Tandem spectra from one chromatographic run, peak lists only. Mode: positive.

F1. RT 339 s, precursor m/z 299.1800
m/z 115.052 / 9; 121.071 / 11; 133.104 / 10; 135.079 / 9; 137.100 / 12; 153.099 / 10; 172.140 / 9; 174.150 / 10; 190.913 / 8; 198.997 / 8; 200.006 / 8; 204.238 / 11; 208.988 / 12; 220.181 / 8; 232.885 / 9; 285.230 / 7; 292.983 / 10; 299.184 / 100.

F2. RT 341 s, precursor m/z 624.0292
m/z 393.972 / 2; 455.988 / 2; 475.991 / 2; 477.989 / 6; 540.005 / 15; 541.004 / 3; 558.016 / 7; 622.029 / 100; 624.034 / 4.

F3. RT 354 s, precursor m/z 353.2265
m/z 95.082 / 11; 111.923 / 9; 147.099 / 10; 189.071 / 9; 218.162 / 7; 289.004 / 11; 289.095 / 5; 303.234 / 8; 305.260 / 11; 335.189 / 7; 336.300 / 10; 337.146 / 9; 343.014 / 5; 351.302 / 9; 353.231 / 100.

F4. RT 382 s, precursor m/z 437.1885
m/z 99.099 / 9; 104.992 / 6; 108.087 / 6; 118.999 / 5; 120.088 / 14; 137.093 / 7; 222.949 / 6; 259.124 / 7; 294.175 / 5; 303.113 / 4; 304.888 / 7; 316.892 / 7; 336.230 / 5; 337.899 / 5; 416.296 / 6; 433.498 / 4; 437.194 / 100.

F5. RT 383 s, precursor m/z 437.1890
m/z 104.987 / 11; 119.086 / 21; 120.091 / 10; 130.158 / 10; 142.947 / 10; 147.109 / 10; 220.973 / 8; 229.146 / 9; 270.184 / 9; 284.157 / 9; 313.257 / 8; 313.856 / 9; 317.910 / 8; 334.130 / 9; 339.421 / 10; 406.391 / 9; 412.471 / 9; 437.193 / 100.

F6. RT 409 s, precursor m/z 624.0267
m/z 323.162 / 3; 331.951 / 3; 393.973 / 6; 415.977 / 3; 457.979 / 4; 475.999 / 5; 477.991 / 7; 479.001 / 2; 540.005 / 15; 541.003 / 3; 558.017 / 4; 622.029 / 100; 624.034 / 3.

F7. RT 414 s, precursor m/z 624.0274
m/z 331.955 / 3; 393.971 / 4; 455.989 / 2; 475.991 / 2; 477.988 / 4; 540.005 / 10; 541.000 / 4; 558.012 / 4; 622.029 / 100.

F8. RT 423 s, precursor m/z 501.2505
m/z 104.989 / 82; 159.072 / 48; 172.981 / 51; 186.996 / 100; 200.960 / 47; 203.090 / 44; 240.897 / 46; 254.977 / 48; 268.999 / 84; 280.958 / 57; 302.964 / 47; 344.835 / 48; 364.145 / 59; 370.184 / 41; 384.253 / 55; 432.853 / 52; 435.841 / 43; 448.274 / 52.

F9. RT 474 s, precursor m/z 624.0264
m/z 228.987 / 3; 245.939 / 3; 268.993 / 4; 372.948 / 3; 393.973 / 4; 394.968 / 3; 411.980 / 3; 413.980 / 7; 415.977 / 3; 455.993 / 3; 457.990 / 3; 475.992 / 5; 477.984 / 7; 540.001 / 19; 558.012 / 5; 558.025 / 5; 602.020 / 3; 622.029 / 100.

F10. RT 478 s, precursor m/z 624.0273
m/z 228.989 / 3; 289.945 / 2; 351.955 / 2; 393.974 / 5; 413.973 / 3; 455.983 / 3; 457.967 / 3; 477.989 / 5; 540.005 / 13; 541.005 / 2; 558.022 / 4; 559.023 / 2; 622.030 / 100; 624.034 / 3.

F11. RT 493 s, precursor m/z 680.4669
m/z 104.986 / 10; 432.001 / 9; 439.205 / 11; 440.201 / 10; 442.868 / 9; 495.264 / 55; 495.338 / 11; 496.268 / 26; 497.267 / 10; 551.332 / 71; 552.332 / 24; 553.331 / 15; 607.387 / 100; 608.396 / 31; 609.432 / 15; 663.455 / 49; 664.455 / 33; 665.461 / 10.

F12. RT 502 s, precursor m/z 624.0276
m/z 229.999 / 3; 254.988 / 3; 266.007 / 3; 268.998 / 5; 291.938 / 4; 311.978 / 3; 331.948 / 4; 340.122 / 3; 346.799 / 3; 351.019 / 3; 393.963 / 5; 413.991 / 5; 455.995 / 5; 477.999 / 6; 540.008 / 12; 542.007 / 3; 622.029 / 100; 624.031 / 7.

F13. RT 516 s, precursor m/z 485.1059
m/z 104.996 / 33; 184.888 / 26; 207.036 / 26; 209.036 / 35; 211.009 / 30; 223.061 / 33; 224.068 / 53; 225.046 / 62; 228.043 / 32; 283.041 / 100; 284.264 / 31; 299.072 / 32; 300.061 / 34; 301.058 / 35; 302.074 / 42; 340.322 / 31; 357.078 / 34; 403.303 / 28.

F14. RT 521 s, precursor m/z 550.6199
m/z 147.082 / 60; 175.130 / 53; 184.886 / 53; 219.012 / 78; 237.974 / 55; 246.950 / 61; 262.984 / 64; 269.018 / 66; 278.955 / 54; 298.344 / 100; 298.368 / 55; 300.912 / 60; 301.216 / 59; 304.916 / 65; 304.965 / 76; 320.930 / 54; 342.922 / 58; 373.201 / 64.

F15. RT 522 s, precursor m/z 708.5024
m/z 187.004 / 25; 222.973 / 14; 228.985 / 27; 330.816 / 15; 439.205 / 15; 439.935 / 13; 440.215 / 13; 495.266 / 74; 496.267 / 32; 551.331 / 100; 552.329 / 58; 553.331 / 14; 607.390 / 63; 608.385 / 57; 609.395 / 19; 663.454 / 72; 664.454 / 21; 665.452 / 23.

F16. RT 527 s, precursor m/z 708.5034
m/z 184.896 / 11; 186.995 / 17; 228.984 / 15; 268.999 / 12; 392.989 / 12; 439.199 / 17; 460.849 / 11; 495.270 / 74; 495.358 / 11; 496.273 / 34; 551.327 / 100; 552.332 / 52; 607.393 / 85; 608.395 / 42; 663.456 / 86; 664.460 / 51; 665.464 / 11; 708.513 / 10.

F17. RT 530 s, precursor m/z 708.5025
m/z 186.997 / 16; 228.980 / 12; 312.934 / 7; 363.170 / 9; 378.326 / 8; 439.205 / 16; 494.212 / 7; 495.267 / 53; 496.274 / 23; 551.326 / 68; 552.340 / 37; 554.335 / 10; 607.392 / 55; 607.710 / 8; 608.399 / 28; 663.461 / 100; 664.454 / 30; 665.461 / 30.

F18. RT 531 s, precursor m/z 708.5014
m/z 144.078 / 9; 187.000 / 13; 228.985 / 13; 258.996 / 8; 293.992 / 10; 392.989 / 15; 495.264 / 93; 496.267 / 36; 497.276 / 21; 551.330 / 100; 552.332 / 34; 607.388 / 100; 608.399 / 34; 609.403 / 13; 663.458 / 89; 664.457 / 25; 665.453 / 10; 689.524 / 8.

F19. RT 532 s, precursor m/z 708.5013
m/z 228.985 / 14; 269.004 / 30; 293.986 / 13; 378.965 / 12; 439.202 / 21; 495.267 / 86; 496.275 / 49; 498.277 / 13; 551.328 / 100; 552.330 / 38; 553.344 / 16; 607.391 / 96; 608.391 / 53; 609.402 / 17; 663.451 / 83; 664.454 / 54; 665.464 / 18; 708.509 / 14.

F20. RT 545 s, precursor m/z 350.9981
m/z 66.017 / 10; 104.992 / 100; 123.020 / 17; 151.968 / 9; 169.972 / 12; 184.889 / 35; 184.976 / 23; 185.888 / 11; 186.895 / 11; 186.999 / 50; 187.029 / 11; 187.998 / 9; 188.039 / 11; 225.107 / 15; 240.149 / 10; 266.888 / 12; 268.999 / 17; 328.077 / 10.

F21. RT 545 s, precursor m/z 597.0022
m/z 104.994 / 25; 120.966 / 14; 123.119 / 13; 184.891 / 20; 184.981 / 24; 186.997 / 100; 224.890 / 13; 248.895 / 13; 266.896 / 17; 267.899 / 19; 268.999 / 32; 284.962 / 14; 299.920 / 17; 310.318 / 22; 324.851 / 14; 334.869 / 12; 546.943 / 12; 595.241 / 12.

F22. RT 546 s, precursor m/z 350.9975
m/z 104.993 / 100; 105.064 / 9; 105.995 / 11; 106.996 / 8; 177.133 / 8; 184.890 / 36; 185.893 / 12; 186.892 / 8; 186.996 / 48; 189.054 / 10; 195.120 / 10; 202.896 / 13; 247.895 / 11; 266.896 / 11; 266.951 / 8; 267.966 / 10; 268.997 / 10; 270.001 / 12.

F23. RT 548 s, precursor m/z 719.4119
m/z 104.990 / 38; 122.068 / 25; 128.954 / 24; 129.056 / 28; 129.991 / 36; 135.001 / 26; 159.076 / 46; 161.067 / 24; 228.984 / 100; 268.995 / 35; 308.876 / 34; 392.993 / 30; 429.806 / 25; 474.988 / 25; 528.746 / 26; 626.865 / 25; 685.437 / 32; 689.551 / 24.

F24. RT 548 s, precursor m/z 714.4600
m/z 159.078 / 27; 160.097 / 9; 219.174 / 9; 222.970 / 9; 268.994 / 18; 307.129 / 93; 308.128 / 18; 325.139 / 11; 326.129 / 14; 363.195 / 21; 407.953 / 9; 419.248 / 9; 473.192 / 100; 474.196 / 26; 481.982 / 10; 529.235 / 9; 611.403 / 9; 666.444 / 11.

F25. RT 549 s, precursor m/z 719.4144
m/z 184.893 / 39; 186.990 / 50; 228.983 / 81; 229.996 / 33; 244.958 / 33; 253.984 / 57; 255.991 / 34; 268.996 / 59; 270.001 / 63; 288.204 / 34; 307.125 / 38; 325.955 / 37; 392.996 / 42; 441.246 / 100; 473.905 / 39; 613.100 / 45; 641.788 / 38; 674.796 / 34.

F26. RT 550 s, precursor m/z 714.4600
m/z 141.172 / 15; 159.078 / 52; 186.996 / 25; 269.000 / 22; 307.129 / 52; 308.129 / 16; 325.129 / 16; 325.152 / 32; 326.153 / 15; 363.192 / 25; 374.324 / 15; 455.185 / 18; 473.193 / 100; 474.190 / 26; 475.199 / 15; 529.251 / 16; 609.402 / 16; 665.473 / 15.

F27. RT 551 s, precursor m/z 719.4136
m/z 65.881 / 16; 104.988 / 17; 123.136 / 15; 177.115 / 18; 228.985 / 23; 269.020 / 21; 305.010 / 15; 332.964 / 15; 368.819 / 15; 390.876 / 29; 392.987 / 23; 409.826 / 16; 420.241 / 17; 540.959 / 15; 662.941 / 16; 708.232 / 17; 717.424 / 19; 719.421 / 100.

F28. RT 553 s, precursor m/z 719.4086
m/z 131.915 / 12; 159.086 / 14; 184.890 / 18; 226.877 / 17; 228.987 / 100; 266.889 / 15; 269.000 / 29; 293.132 / 16; 311.011 / 18; 312.986 / 14; 349.121 / 13; 377.307 / 14; 390.892 / 18; 415.931 / 16; 430.895 / 16; 495.273 / 14; 551.368 / 15; 719.418 / 52.

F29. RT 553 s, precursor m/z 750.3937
m/z 186.997 / 18; 188.995 / 14; 216.942 / 15; 227.224 / 14; 266.896 / 12; 268.998 / 26; 273.048 / 13; 326.928 / 14; 348.887 / 13; 357.083 / 14; 409.331 / 13; 515.021 / 12; 516.986 / 16; 534.154 / 12; 709.377 / 100; 710.385 / 50; 711.378 / 53; 712.374 / 19.

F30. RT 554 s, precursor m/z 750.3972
m/z 128.953 / 13; 186.994 / 26; 189.971 / 14; 214.973 / 13; 229.996 / 13; 254.983 / 14; 269.001 / 20; 351.906 / 17; 352.967 / 20; 365.007 / 14; 448.241 / 13; 493.315 / 13; 554.881 / 15; 709.382 / 100; 710.382 / 68; 711.376 / 86; 712.378 / 39; 712.421 / 19.

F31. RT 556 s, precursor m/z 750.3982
m/z 186.998 / 18; 214.962 / 11; 227.194 / 18; 240.978 / 12; 253.981 / 14; 254.991 / 21; 266.017 / 13; 269.002 / 26; 269.959 / 11; 355.065 / 12; 430.903 / 12; 475.000 / 16; 607.392 / 11; 709.376 / 100; 710.382 / 49; 710.468 / 13; 711.379 / 46; 712.370 / 15.

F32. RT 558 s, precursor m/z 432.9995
m/z 68.047 / 11; 93.070 / 11; 104.992 / 100; 128.950 / 12; 151.972 / 13; 184.891 / 43; 184.982 / 11; 186.996 / 94; 189.005 / 11; 212.006 / 17; 225.898 / 13; 248.901 / 11; 254.983 / 10; 266.891 / 26; 268.999 / 44; 307.892 / 11; 415.359 / 13; 431.352 / 11.

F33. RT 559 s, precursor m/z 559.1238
m/z 184.890 / 11; 223.066 / 26; 224.067 / 13; 225.064 / 16; 227.044 / 15; 228.986 / 13; 266.896 / 10; 268.995 / 12; 281.052 / 17; 282.055 / 14; 283.052 / 15; 299.061 / 14; 301.066 / 14; 356.073 / 23; 357.070 / 37; 358.067 / 13; 359.066 / 14; 559.130 / 100.

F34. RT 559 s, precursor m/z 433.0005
m/z 81.002 / 11; 104.992 / 47; 105.999 / 30; 128.871 / 12; 137.139 / 13; 182.891 / 9; 184.890 / 24; 186.998 / 100; 188.002 / 11; 215.127 / 11; 244.939 / 9; 255.231 / 9; 269.008 / 13; 290.962 / 9; 291.922 / 11; 308.898 / 11; 371.187 / 10; 378.196 / 11.

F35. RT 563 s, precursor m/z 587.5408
m/z 104.990 / 15; 159.084 / 6; 177.115 / 7; 188.000 / 7; 204.099 / 8; 254.993 / 8; 283.309 / 9; 300.343 / 9; 302.847 / 7; 325.324 / 7; 325.862 / 7; 343.231 / 8; 371.165 / 7; 405.819 / 7; 448.056 / 7; 517.389 / 8; 546.375 / 7; 587.548 / 100.

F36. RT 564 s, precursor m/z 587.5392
m/z 96.924 / 8; 104.994 / 13; 129.986 / 8; 184.893 / 11; 198.232 / 8; 236.988 / 9; 253.979 / 8; 283.283 / 9; 285.254 / 8; 294.998 / 8; 308.881 / 8; 339.151 / 8; 344.061 / 8; 371.222 / 8; 503.320 / 10; 506.936 / 8; 585.526 / 10; 587.548 / 100.

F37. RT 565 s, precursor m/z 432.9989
m/z 100.978 / 11; 104.992 / 100; 105.994 / 13; 119.936 / 11; 128.952 / 11; 144.105 / 11; 149.026 / 13; 183.998 / 16; 184.891 / 39; 185.895 / 12; 186.886 / 9; 186.998 / 53; 266.895 / 20; 268.891 / 10; 269.003 / 12; 270.044 / 10; 353.277 / 10; 371.157 / 11.

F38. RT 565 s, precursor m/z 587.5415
m/z 129.988 / 8; 184.983 / 7; 226.978 / 6; 262.861 / 7; 266.883 / 8; 268.992 / 12; 284.093 / 7; 284.281 / 6; 300.319 / 7; 306.220 / 7; 325.245 / 6; 343.176 / 6; 343.917 / 7; 358.163 / 6; 504.280 / 7; 585.337 / 7; 585.541 / 8; 587.550 / 100.

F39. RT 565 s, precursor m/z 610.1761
m/z 147.065 / 33; 186.994 / 30; 221.083 / 32; 239.100 / 34; 267.993 / 27; 268.997 / 27; 281.057 / 53; 281.298 / 26; 282.282 / 100; 285.013 / 32; 299.302 / 29; 301.050 / 25; 309.331 / 31; 310.313 / 84; 327.334 / 69; 355.068 / 55; 356.067 / 58; 565.575 / 45.

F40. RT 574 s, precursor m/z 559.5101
m/z 167.176 / 59; 173.071 / 52; 185.888 / 47; 186.994 / 45; 228.981 / 100; 229.990 / 47; 237.110 / 51; 312.308 / 46; 315.218 / 51; 316.201 / 43; 365.106 / 49; 371.153 / 49; 432.845 / 47; 447.130 / 46; 481.179 / 45; 510.349 / 43; 557.418 / 51; 557.451 / 55.

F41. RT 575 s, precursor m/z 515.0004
m/z 104.991 / 41; 139.117 / 10; 142.947 / 12; 166.100 / 14; 183.025 / 13; 184.890 / 21; 184.981 / 13; 186.998 / 100; 187.997 / 22; 200.890 / 10; 266.890 / 9; 269.002 / 35; 270.004 / 11; 283.276 / 10; 291.892 / 9; 348.880 / 11; 351.026 / 14; 512.307 / 15.

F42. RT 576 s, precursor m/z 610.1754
m/z 133.084 / 22; 149.044 / 37; 221.090 / 68; 239.095 / 33; 281.051 / 26; 281.301 / 19; 282.282 / 55; 283.052 / 19; 285.011 / 48; 299.311 / 40; 300.062 / 35; 300.311 / 34; 310.306 / 100; 311.316 / 26; 327.344 / 35; 355.069 / 56; 356.073 / 32; 565.558 / 25.

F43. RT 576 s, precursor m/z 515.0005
m/z 104.991 / 44; 114.138 / 13; 129.984 / 11; 164.951 / 12; 170.054 / 10; 184.890 / 23; 184.984 / 12; 185.891 / 12; 186.887 / 10; 186.998 / 100; 187.987 / 11; 189.980 / 11; 266.888 / 18; 269.000 / 58; 270.004 / 12; 373.912 / 11; 512.299 / 11; 513.401 / 14.

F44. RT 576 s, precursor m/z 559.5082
m/z 104.990 / 15; 151.965 / 13; 184.890 / 17; 185.885 / 12; 186.994 / 12; 209.080 / 14; 211.991 / 13; 228.983 / 34; 242.864 / 12; 267.894 / 13; 269.003 / 13; 271.824 / 13; 282.066 / 16; 301.219 / 13; 301.285 / 14; 306.276 / 19; 315.203 / 13; 559.516 / 100.

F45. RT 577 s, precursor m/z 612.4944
m/z 133.085 / 68; 221.085 / 60; 223.083 / 38; 241.102 / 28; 267.999 / 29; 282.283 / 100; 283.278 / 38; 285.010 / 54; 286.016 / 36; 299.066 / 54; 310.315 / 70; 311.316 / 55; 327.342 / 38; 355.073 / 83; 356.071 / 43; 357.078 / 35; 565.569 / 39; 566.581 / 27.

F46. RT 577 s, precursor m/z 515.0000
m/z 104.992 / 24; 129.990 / 10; 184.888 / 28; 186.996 / 100; 187.968 / 9; 211.991 / 17; 224.886 / 9; 225.901 / 10; 247.282 / 10; 266.892 / 25; 268.998 / 21; 346.781 / 10; 361.141 / 9; 377.323 / 10; 395.336 / 9; 407.102 / 12; 475.295 / 12; 495.249 / 9.

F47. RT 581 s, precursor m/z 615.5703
m/z 129.982 / 12; 133.095 / 14; 134.094 / 12; 182.891 / 12; 204.949 / 12; 226.081 / 13; 228.983 / 29; 262.874 / 13; 268.892 / 14; 289.901 / 12; 304.899 / 15; 318.247 / 13; 355.063 / 12; 357.062 / 20; 359.109 / 15; 385.182 / 14; 613.571 / 14; 615.579 / 100.

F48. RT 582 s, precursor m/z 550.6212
m/z 184.886 / 5; 185.900 / 3; 186.993 / 3; 252.238 / 3; 267.892 / 3; 268.895 / 3; 279.122 / 3; 282.287 / 4; 296.349 / 5; 298.273 / 3; 298.347 / 4; 323.169 / 3; 355.065 / 3; 385.185 / 3; 434.054 / 3; 510.161 / 3; 513.341 / 3; 550.629 / 100.

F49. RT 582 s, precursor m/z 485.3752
m/z 104.992 / 76; 135.013 / 72; 149.872 / 78; 182.888 / 100; 184.883 / 99; 186.996 / 69; 187.124 / 59; 188.118 / 63; 228.215 / 72; 249.218 / 66; 262.098 / 72; 265.149 / 63; 266.906 / 78; 294.279 / 59; 311.315 / 72; 354.159 / 57; 360.316 / 66; 469.427 / 79.

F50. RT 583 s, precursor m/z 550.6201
m/z 99.040 / 4; 169.197 / 3; 179.116 / 3; 184.889 / 5; 186.993 / 5; 212.012 / 3; 216.884 / 3; 224.892 / 4; 243.839 / 3; 269.214 / 4; 283.303 / 4; 291.973 / 4; 298.357 / 10; 371.157 / 4; 385.175 / 8; 386.181 / 4; 438.432 / 4; 550.627 / 100.

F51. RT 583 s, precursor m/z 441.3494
m/z 104.990 / 7; 129.993 / 9; 162.909 / 9; 184.886 / 8; 185.118 / 7; 215.022 / 11; 269.188 / 9; 290.941 / 9; 291.967 / 9; 334.993 / 8; 357.140 / 12; 358.178 / 11; 369.114 / 7; 369.221 / 6; 385.186 / 10; 403.183 / 7; 423.349 / 8; 441.356 / 100.

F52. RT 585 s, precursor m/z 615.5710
m/z 120.975 / 86; 157.124 / 77; 169.027 / 84; 182.980 / 78; 227.202 / 78; 269.003 / 100; 284.281 / 86; 295.156 / 78; 310.309 / 98; 356.070 / 84; 357.088 / 77; 365.091 / 70; 368.824 / 70; 415.243 / 70; 502.211 / 70; 531.388 / 73; 611.295 / 73; 613.583 / 78.

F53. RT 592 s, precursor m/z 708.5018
m/z 383.143 / 4; 439.204 / 23; 440.206 / 4; 495.268 / 78; 496.270 / 28; 497.268 / 6; 549.303 / 3; 551.329 / 100; 552.330 / 37; 553.327 / 5; 607.389 / 82; 608.393 / 36; 609.399 / 8; 663.451 / 84; 663.555 / 4; 664.455 / 48; 665.463 / 9; 666.455 / 5.

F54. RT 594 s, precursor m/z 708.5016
m/z 383.137 / 6; 439.206 / 19; 440.208 / 5; 495.266 / 100; 496.270 / 36; 497.276 / 7; 551.327 / 85; 552.330 / 36; 553.333 / 13; 607.387 / 88; 608.397 / 31; 609.391 / 15; 609.481 / 3; 663.452 / 69; 664.457 / 33; 665.460 / 10; 705.492 / 3; 708.510 / 4.

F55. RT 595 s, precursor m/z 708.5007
m/z 383.137 / 3; 439.204 / 25; 440.208 / 5; 495.268 / 68; 496.269 / 30; 497.271 / 6; 551.328 / 100; 552.332 / 50; 553.336 / 7; 565.117 / 3; 607.391 / 87; 608.395 / 35; 609.406 / 6; 663.454 / 69; 664.459 / 37; 665.461 / 11; 666.450 / 3; 708.506 / 5.

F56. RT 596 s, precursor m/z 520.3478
m/z 104.992 / 9; 129.990 / 10; 251.049 / 62; 257.013 / 9; 273.167 / 10; 307.112 / 70; 308.119 / 23; 357.145 / 18; 363.095 / 12; 363.172 / 100; 364.180 / 16; 381.289 / 10; 382.793 / 11; 419.234 / 33; 419.284 / 10; 462.806 / 11; 493.655 / 10; 517.873 / 10.

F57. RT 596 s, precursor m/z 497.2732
m/z 186.999 / 12; 200.180 / 12; 236.997 / 12; 242.861 / 14; 251.045 / 15; 252.046 / 12; 268.960 / 13; 307.122 / 13; 309.127 / 16; 335.123 / 12; 366.201 / 12; 441.214 / 23; 442.224 / 17; 453.445 / 16; 494.559 / 22; 495.366 / 16; 495.572 / 21; 497.277 / 100.

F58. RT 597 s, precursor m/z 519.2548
m/z 147.118 / 1; 187.000 / 2; 198.221 / 1; 251.049 / 5; 257.046 / 1; 307.109 / 9; 308.114 / 3; 363.174 / 14; 364.177 / 5; 365.174 / 1; 367.130 / 1; 419.238 / 5; 420.241 / 2; 475.309 / 2; 476.306 / 2; 488.139 / 1; 504.232 / 1; 519.261 / 100.

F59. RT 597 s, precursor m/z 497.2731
m/z 104.996 / 5; 186.999 / 5; 251.051 / 5; 253.053 / 5; 269.002 / 7; 308.134 / 5; 309.123 / 5; 355.230 / 5; 364.174 / 9; 365.184 / 5; 386.172 / 5; 441.125 / 6; 441.218 / 29; 442.228 / 8; 463.195 / 5; 494.563 / 7; 495.574 / 8; 497.276 / 100.

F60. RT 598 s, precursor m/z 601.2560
m/z 128.138 / 2; 171.143 / 2; 185.896 / 3; 213.145 / 2; 385.185 / 2; 519.262 / 100; 520.264 / 32; 521.270 / 12; 598.902 / 3.

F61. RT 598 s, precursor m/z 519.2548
m/z 158.984 / 1; 184.890 / 1; 251.051 / 4; 251.144 / 1; 252.052 / 1; 281.293 / 1; 307.112 / 14; 307.158 / 1; 308.115 / 4; 363.173 / 13; 363.224 / 1; 364.181 / 5; 378.089 / 1; 419.235 / 8; 420.245 / 1; 475.296 / 4; 517.354 / 1; 519.262 / 100.

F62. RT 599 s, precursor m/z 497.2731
m/z 131.072 / 6; 184.898 / 6; 186.998 / 5; 235.050 / 9; 236.162 / 5; 251.053 / 6; 253.067 / 5; 254.990 / 8; 364.176 / 6; 365.178 / 8; 441.218 / 29; 441.270 / 8; 442.218 / 12; 443.224 / 6; 457.311 / 6; 494.557 / 5; 495.567 / 6; 497.280 / 100.

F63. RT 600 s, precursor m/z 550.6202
m/z 133.080 / 28; 149.135 / 31; 184.889 / 49; 199.124 / 38; 254.266 / 28; 266.884 / 34; 271.278 / 31; 282.282 / 69; 295.303 / 52; 298.342 / 100; 299.347 / 41; 303.079 / 28; 313.181 / 41; 358.169 / 34; 377.187 / 69; 407.664 / 28; 476.263 / 35; 510.543 / 31.

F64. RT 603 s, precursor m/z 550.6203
m/z 102.065 / 57; 107.007 / 63; 123.079 / 56; 177.111 / 66; 221.139 / 68; 224.881 / 55; 268.269 / 56; 282.265 / 77; 283.283 / 59; 299.070 / 63; 313.192 / 89; 346.794 / 100; 354.118 / 58; 359.132 / 67; 378.874 / 57; 385.191 / 64; 386.188 / 76; 547.329 / 70.

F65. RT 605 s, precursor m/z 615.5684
m/z 185.888 / 72; 186.997 / 87; 205.009 / 69; 213.980 / 75; 219.104 / 73; 227.207 / 69; 228.958 / 72; 229.009 / 100; 263.116 / 84; 266.900 / 86; 338.269 / 80; 371.223 / 69; 399.853 / 73; 426.006 / 72; 432.242 / 69; 545.461 / 77; 559.530 / 92; 613.576 / 69.

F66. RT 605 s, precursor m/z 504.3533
m/z 104.996 / 6; 162.909 / 5; 184.888 / 12; 235.053 / 13; 247.207 / 5; 291.116 / 40; 292.119 / 19; 327.333 / 5; 338.781 / 7; 347.085 / 6; 347.179 / 100; 348.185 / 25; 403.241 / 33; 404.248 / 16; 405.239 / 7; 459.303 / 14; 460.302 / 11; 501.379 / 10.

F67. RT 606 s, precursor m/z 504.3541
m/z 102.069 / 5; 159.997 / 6; 184.894 / 9; 195.085 / 5; 235.052 / 27; 236.058 / 11; 291.117 / 71; 292.121 / 19; 314.058 / 5; 347.180 / 100; 348.184 / 33; 403.243 / 19; 404.251 / 7; 422.243 / 6; 459.309 / 10; 501.343 / 5; 502.327 / 5; 502.400 / 7.

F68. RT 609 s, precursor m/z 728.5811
m/z 133.084 / 14; 133.102 / 6; 153.161 / 6; 171.143 / 6; 177.111 / 9; 178.112 / 10; 264.168 / 7; 281.252 / 6; 520.262 / 6; 534.307 / 6; 570.329 / 6; 685.436 / 100; 685.584 / 7; 686.442 / 97; 687.443 / 13; 709.966 / 7; 711.559 / 15; 728.588 / 16.

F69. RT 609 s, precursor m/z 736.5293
m/z 129.991 / 14; 177.171 / 17; 185.888 / 12; 228.221 / 15; 247.892 / 17; 255.238 / 15; 283.290 / 13; 284.815 / 12; 332.871 / 13; 343.147 / 15; 434.270 / 13; 546.887 / 13; 547.185 / 13; 598.409 / 18; 639.490 / 13; 731.947 / 13; 733.542 / 100; 734.541 / 54.

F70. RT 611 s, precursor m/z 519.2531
m/z 68.940 / 7; 105.001 / 6; 184.888 / 7; 186.991 / 5; 201.054 / 6; 225.884 / 6; 264.210 / 6; 281.299 / 5; 285.291 / 11; 307.108 / 11; 308.141 / 6; 323.766 / 6; 346.803 / 5; 363.175 / 14; 364.187 / 5; 372.177 / 7; 503.736 / 5; 519.260 / 100.

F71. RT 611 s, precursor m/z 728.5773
m/z 129.993 / 5; 133.088 / 5; 174.143 / 4; 177.114 / 9; 223.160 / 5; 228.984 / 4; 291.878 / 5; 372.162 / 5; 511.406 / 4; 565.488 / 5; 637.404 / 6; 663.434 / 4; 685.438 / 100; 686.439 / 66; 687.183 / 5; 687.437 / 14; 689.609 / 5; 711.563 / 7.

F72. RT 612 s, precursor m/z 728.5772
m/z 117.092 / 5; 161.135 / 6; 169.193 / 5; 175.096 / 5; 266.887 / 5; 306.022 / 6; 310.190 / 5; 437.221 / 5; 566.432 / 5; 615.496 / 5; 646.484 / 5; 685.435 / 100; 685.584 / 6; 685.619 / 5; 686.440 / 50; 687.436 / 22; 688.438 / 8; 703.430 / 8.

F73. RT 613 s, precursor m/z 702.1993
m/z 149.047 / 10; 223.065 / 39; 225.047 / 11; 267.001 / 16; 281.053 / 23; 285.012 / 20; 297.088 / 11; 299.063 / 32; 341.022 / 31; 342.023 / 9; 355.071 / 100; 356.072 / 33; 357.067 / 20; 359.029 / 23; 361.027 / 8; 371.101 / 29; 372.102 / 9; 429.090 / 27.

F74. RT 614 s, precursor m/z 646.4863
m/z 104.991 / 52; 116.074 / 55; 133.084 / 70; 140.153 / 53; 187.954 / 55; 192.195 / 64; 213.177 / 49; 292.259 / 59; 309.941 / 51; 358.058 / 50; 441.940 / 57; 444.704 / 51; 459.011 / 48; 544.276 / 64; 547.240 / 55; 579.426 / 100; 612.756 / 55; 639.358 / 53.

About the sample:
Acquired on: impact
Material: sea surface water
Method: injection 20 uL
Extract: C18 solid-phase filter
Study: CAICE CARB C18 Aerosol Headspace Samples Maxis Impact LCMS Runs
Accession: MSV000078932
